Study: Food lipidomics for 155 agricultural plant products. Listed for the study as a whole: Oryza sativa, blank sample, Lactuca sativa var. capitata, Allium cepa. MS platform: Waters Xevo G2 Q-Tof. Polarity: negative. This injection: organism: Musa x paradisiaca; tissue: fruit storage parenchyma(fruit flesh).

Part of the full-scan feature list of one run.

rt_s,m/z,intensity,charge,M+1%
41,162.842,3.2e2,-,-
41,236.106,3.2e2,-,-
41,160.843,5.3e2,-,-
41,168.886,2.9e2,-,-
41,178.980,2.3e2,-,-
41,210.950,6.2e2,-,-
42,141.864,3.7e2,-,-
42,295.041,2.9e2,-,-
42,322.715,5.6e2,-,-
42,189.860,3.5e2,-,-
42,294.176,3.1e2,-,-
42,236.103,4.0e2,-,-
42,222.831,3.0e2,-,-
42,263.888,3.0e2,-,-
43,322.720,3.8e2,-,-
43,134.033,2.3e2,-,-
43,199.807,4.4e2,-,-
43,137.041,3.3e2,-,-
43,100.933,3.5e2,-,-
43,339.917,3.2e2,-,-
43,324.714,2.8e2,-,-
44,187.861,5.8e2,-,-
44,162.839,5.4e2,-,-
44,309.207,4.3e2,-,-
44,205.836,3.3e2,-,-
44,210.946,4.6e2,-,-
44,134.862,2.5e2,-,-
44,223.846,2.1e2,-,-
45,255.819,5.5e2,-,-
45,142.879,2.3e2,-,-
45,178.978,6.3e2,-,-
45,297.871,2.6e2,-,-
45,305.937,2.1e2,-,-
45,309.214,2.1e2,-,-
46,263.891,3.2e2,-,-
46,341.912,2.9e2,-,-
46,148.050,2.6e2,-,-
46,134.866,4.1e2,-,-
47,178.972,5.6e2,-,-
47,182.834,2.0e2,-,-
47,255.824,5.1e2,-,-
47,318.719,2.7e2,-,-
47,322.716,5.0e2,-,-
47,297.869,3.5e2,-,-
47,121.041,2.7e2,-,-
47,136.049,2.5e2,-,-
47,187.859,5.3e2,-,-
47,130.042,2.5e2,-,-
48,168.886,3.3e2,-,-
48,220.852,2.0e2,-,-
48,341.047,2.7e2,-,-
48,141.867,3.5e2,-,-
49,322.712,4.7e2,-,-
49,324.709,2.2e2,-,-
49,199.801,5.8e2,-,-
49,160.839,4.8e2,-,-
49,257.822,4.7e2,-,-
49,339.918,3.1e2,-,-
50,261.893,4.0e2,-,-
50,341.911,2.5e2,-,-
50,107.023,2.4e2,-,-
50,143.863,2.3e2,-,-
50,199.795,5.5e2,-,-
50,214.879,3.1e2,-,-
50,199.809,2.8e2,-,-
50,133.014,2.2e2,-,-
50,205.842,2.0e2,-,-
51,257.816,4.8e2,-,-
51,182.836,2.4e2,-,-
51,311.225,2.4e2,-,-
51,141.872,3.6e2,-,-
52,189.861,4.9e2,-,-
52,222.841,2.5e2,-,-
52,162.840,5.6e2,-,-
52,255.819,4.4e2,-,-
52,671.480,2.3e2,-,-
53,141.868,2.9e2,-,-
53,341.051,4.2e2,-,-
53,189.853,2.2e2,-,-
53,168.886,4.9e2,-,-
54,162.836,4.6e2,-,-
54,119.025,2.9e2,-,-
54,100.936,3.0e2,-,-
54,127.869,3.2e2,-,-
54,261.894,2.6e2,-,-
55,133.012,3.4e2,-,-
55,206.976,4.0e2,-,-
55,297.861,2.0e2,-,-
56,239.065,4.0e2,-,-
56,189.864,2.0e2,-,-
56,134.865,4.3e2,-,-
56,265.141,3.6e2,-,-
56,210.950,4.5e2,-,-
56,187.860,5.0e2,-,-
57,143.865,2.9e2,-,-
57,134.034,2.1e2,-,-
57,189.856,4.4e2,-,-
57,299.206,4.3e2,-,-
57,223.838,4.7e2,-,-
57,106.041,2.3e2,-,-
58,144.882,4.1e2,-,-
58,341.055,3.8e2,-,-
58,142.882,2.4e2,-,-
58,109.040,6.8e2,-,-
58,265.146,4.2e2,-,-
59,263.889,3.8e2,-,-
59,162.840,6.1e2,-,-
59,322.715,5.2e2,-,-
59,187.863,4.9e2,-,-
59,265.150,4.0e2,-,-
59,324.711,3.9e2,-,-
59,320.714,3.2e2,-,-
60,106.039,2.3e2,-,-
60,257.820,5.3e2,-,-
60,259.817,3.4e2,-,-
61,157.048,5.3e2,-,-
61,143.860,2.5e2,-,-
61,141.872,2.5e2,-,-
61,143.872,2.2e2,-,-
61,179.838,2.2e2,-,-
61,189.858,4.3e2,-,-
61,322.710,4.2e2,-,-
62,256.954,2.5e2,-,-
62,252.996,2.1e2,-,-
62,303.942,3.7e2,-,-
62,320.717,3.4e2,-,-
62,199.804,5.4e2,-,-
62,134.864,2.3e2,-,-
62,137.005,3.2e2,-,-
62,295.047,2.0e2,-,-
63,187.863,4.6e2,-,-
63,178.980,2.6e2,-,-
63,144.880,3.4e2,-,-
63,305.938,2.9e2,-,-
63,100.934,3.2e2,-,-
63,261.889,6.3e2,-,-
64,206.975,3.3e2,-,-
64,125.868,1.9e2,-,-
64,255.823,6.9e2,-,-
64,303.938,3.5e2,-,-
64,223.839,2.5e2,-,-
64,142.879,3.6e2,-,-
64,339.918,2.6e2,-,-
64,168.884,2.0e2,-,-
65,107.024,2.1e2,-,-
66,164.834,4.4e2,-,-
66,100.929,2.8e2,-,-
67,261.890,5.4e2,-,-
67,263.887,3.4e2,-,-
67,143.863,2.2e2,-,-
67,100.938,2.0e2,-,-
67,106.039,2.0e2,-,-
67,320.717,4.9e2,-,-
67,309.176,4.7e2,-,-
67,299.199,2.2e2,-,-
68,252.996,2.3e2,-,-
68,144.877,2.2e2,-,-
68,132.862,6.8e2,-,-
68,125.872,3.4e2,-,-
69,134.867,2.2e2,-,-
69,339.913,2.0e2,-,-
69,210.953,6.0e2,-,-
69,141.869,4.2e2,-,-
69,100.934,4.1e2,-,-
70,303.942,4.5e2,-,-
70,259.818,3.1e2,-,-
70,220.850,2.9e2,-,-
70,143.864,1.9e2,-,-
70,199.802,6.3e2,-,-
70,187.855,3.8e2,-,-
70,324.713,2.8e2,-,-
70,169.880,2.1e2,-,-
71,133.016,4.3e2,-,-
71,257.817,6.2e2,-,-
71,322.719,4.5e2,-,-
71,263.894,3.4e2,-,-
71,123.059,2.0e2,-,-
72,178.977,6.2e2,-,-
72,100.929,2.7e2,-,-
72,297.866,3.5e2,-,-
72,142.880,2.0e2,-,-
72,100.933,6.5e2,-,-
72,210.953,4.2e2,-,-
72,299.866,2.8e2,-,-
72,116.023,2.2e2,-,-
73,257.821,6.7e2,-,-
73,199.807,5.2e2,-,-
73,144.881,3.9e2,-,-
73,160.842,5.4e2,-,-
73,133.012,1.9e2,-,-
74,130.041,2.7e2,-,-
74,162.833,5.6e2,-,-
74,256.962,3.4e2,-,-
75,109.035,4.1e2,-,-
75,214.882,2.6e2,-,-
75,305.940,4.5e2,-,-
75,311.166,3.3e2,-,-
75,299.003,6.8e2,-,-
75,189.858,3.8e2,-,-
75,141.869,2.4e2,-,-
75,134.863,2.4e2,-,-
76,187.861,4.7e2,-,-
76,293.213,2.2e2,-,-
76,324.710,6.5e2,-,-
76,721.367,3.3e2,-,-
76,144.883,3.2e2,-,-
76,297.866,4.1e2,-,-
76,144.879,3.7e2,-,-
77,107.018,3.9e2,-,-
77,303.945,2.5e2,-,-
77,178.979,2.5e2,-,-
77,291.198,2.4e2,-,-
77,295.050,2.2e2,-,-
77,721.349,2.0e2,-,-
78,261.892,6.3e2,-,-
78,160.839,4.8e2,-,-
78,199.802,4.6e2,-,-
78,125.876,3.0e2,-,-
78,206.967,4.6e2,-,-
78,187.858,3.7e2,-,-
78,311.172,3.8e2,-,-
78,259.817,2.1e2,-,-
78,162.838,4.2e2,-,-
78,476.272,2.2e2,-,-
79,158.973,3.4e2,-,-
79,563.325,5.4e2,-,-
79,168.892,4.1e2,-,-
79,141.869,2.7e2,-,-
79,189.854,2.2e2,-,-
80,263.889,3.8e2,-,-
80,318.718,2.7e2,-,-
80,721.371,1.9e2,-,-
80,303.937,3.7e2,-,-
80,121.045,2.3e2,-,-
80,563.316,5.2e2,-,-
80,210.950,4.7e2,-,-
80,125.876,4.7e2,-,-
80,133.012,3.5e2,-,-
81,339.914,4.1e2,-,-
81,263.882,3.7e2,-,-
81,142.882,3.6e2,-,-
81,299.864,4.8e2,-,-
81,303.941,4.3e2,-,-
81,305.935,2.6e2,-,-
81,913.481,5.3e2,-,-
81,148.049,3.4e2,-,-
82,217.853,2.9e2,-,-
82,189.863,4.2e2,-,-
82,223.834,3.0e2,-,-
82,297.871,5.4e2,-,-
82,119.026,3.9e2,-,-
82,563.310,3.7e2,-,-
82,223.840,2.6e2,-,-
82,134.867,2.4e2,-,-
82,399.929,2.2e2,-,-
83,297.868,3.4e2,-,-
84,189.865,5.9e2,-,-
84,261.891,5.9e2,-,-
85,187.863,5.8e2,-,-
85,109.038,6.1e2,-,-
85,121.040,3.3e2,-,-
85,324.713,3.0e2,-,-
85,141.868,2.6e2,-,-
85,178.977,5.7e2,-,-
85,199.803,5.4e2,-,-
85,322.708,3.6e2,-,-
85,130.041,2.6e2,-,-
85,136.049,2.3e2,-,-
86,160.843,4.9e2,-,-
86,164.837,2.2e2,-,-
86,293.182,3.2e2,-,-
86,450.264,5.9e2,-,-
86,133.012,4.4e2,-,-
86,168.887,2.0e2,-,-
86,134.863,5.5e2,-,-
86,144.881,4.8e2,-,-
86,134.038,2.0e2,-,-
87,261.889,4.7e2,-,-
87,450.273,4.2e2,-,-
87,256.958,4.2e2,-,-
87,106.039,2.1e2,-,-
87,318.716,5.5e2,-,-
88,115.008,2.4e2,-,-
88,158.974,3.7e2,-,-
88,177.906,3.3e2,-,-
89,141.868,2.3e2,-,-
89,142.882,3.7e2,-,-
89,187.863,7.0e2,-,-
90,100.938,7.2e2,-,-
90,144.923,6.2e2,-,-
90,125.872,2.4e2,-,-
90,162.839,5.0e2,-,-
90,293.213,4.5e2,-,-
90,210.948,3.5e2,-,-
90,324.712,3.2e2,-,-
90,119.024,2.7e2,-,-
90,214.881,2.2e2,-,-
91,261.893,4.4e2,-,-
91,559.312,3.8e2,-,-
91,322.716,7.2e2,-,-
91,142.877,6.8e2,-,-
91,141.867,2.9e2,-,-
91,144.891,2.6e2,-,-
91,187.935,2.5e2,-,-
92,318.722,2.0e2,-,-
92,160.844,4.3e2,-,-
92,666.071,2.2e2,-,-
92,100.933,6.8e2,-,-
92,299.867,3.2e2,-,-
92,134.034,3.0e2,-,-
92,223.840,2.8e2,-,-
92,144.879,3.7e2,-,-
93,723.375,5.6e2,-,-
93,322.708,4.1e2,-,-
93,724.389,3.6e2,-,-
93,677.382,2.1e2,-,-
93,257.822,4.6e2,-,-
93,325.188,6.0e2,-,-
93,565.338,3.5e2,-,-
93,133.012,2.9e2,-,-
94,303.936,2.6e2,-,-
94,178.977,2.4e2,-,-
95,257.817,6.1e2,-,-
95,142.885,3.7e2,-,-
95,160.843,5.2e2,-,-
95,571.296,6.2e2,1,25
96,210.948,4.6e2,-,-
96,101.936,2.9e2,-,-
96,261.894,4.5e2,-,-
96,187.863,3.6e2,-,-
96,581.312,3.2e2,-,-
96,723.378,2.7e2,-,-
96,299.196,2.2e2,-,-
97,320.715,5.6e2,-,-
97,160.840,4.2e2,-,-
97,261.890,4.0e2,-,-
97,341.050,2.8e2,-,-
97,666.048,3.6e2,-,-
98,259.817,6.7e2,-,-
98,257.823,4.6e2,-,-
98,107.023,2.8e2,-,-
98,616.294,2.0e2,-,-
98,160.843,5.6e2,-,-
98,182.840,4.0e2,-,-
98,199.805,5.7e2,-,-
98,106.040,5.3e2,-,-
99,187.860,5.1e2,-,-
99,136.048,2.8e2,-,-
99,148.051,2.7e2,-,-
99,337.206,2.1e2,-,-
99,263.892,3.1e2,-,-
99,121.039,2.9e2,-,-
99,210.947,2.3e2,-,-
99,257.817,5.6e2,-,-
100,146.935,2.4e2,-,-
100,339.915,2.3e2,-,-
100,107.024,3.2e2,-,-
100,303.938,3.3e2,-,-
100,162.840,6.9e2,-,-
100,109.037,6.8e2,-,-
101,178.978,3.6e2,-,-
101,189.859,3.1e2,-,-
101,223.840,2.9e2,-,-
101,220.847,2.7e2,-,-
102,100.925,7.0e2,-,-
102,133.012,5.0e2,-,-
102,169.876,4.0e2,-,-
102,305.940,3.1e2,-,-
102,142.882,4.4e2,-,-
102,144.881,3.6e2,-,-
103,252.995,3.3e2,-,-
103,101.935,3.2e2,-,-
103,162.837,4.7e2,-,-
103,341.919,3.5e2,-,-
103,299.865,3.0e2,-,-
104,222.833,5.2e2,-,-
104,341.055,3.2e2,-,-
104,339.917,5.7e2,-,-
104,565.328,3.3e2,-,-
105,141.869,3.1e2,-,-
105,125.875,3.0e2,-,-
105,210.951,2.8e2,-,-
105,263.894,2.6e2,-,-
105,263.889,3.5e2,-,-
105,252.999,2.1e2,-,-
105,199.805,6.1e2,-,-
105,320.718,5.2e2,-,-
105,295.231,2.7e2,-,-
106,299.200,2.5e2,-,-
106,318.719,2.8e2,-,-
106,324.718,3.0e2,-,-
106,136.048,2.3e2,-,-
106,255.821,6.0e2,-,-
107,322.715,5.6e2,-,-
107,564.329,4.9e2,-,-
107,158.976,4.8e2,-,-
108,341.912,2.3e2,-,-
108,322.719,4.1e2,-,-
108,608.330,3.1e2,-,-
109,222.838,5.4e2,-,-
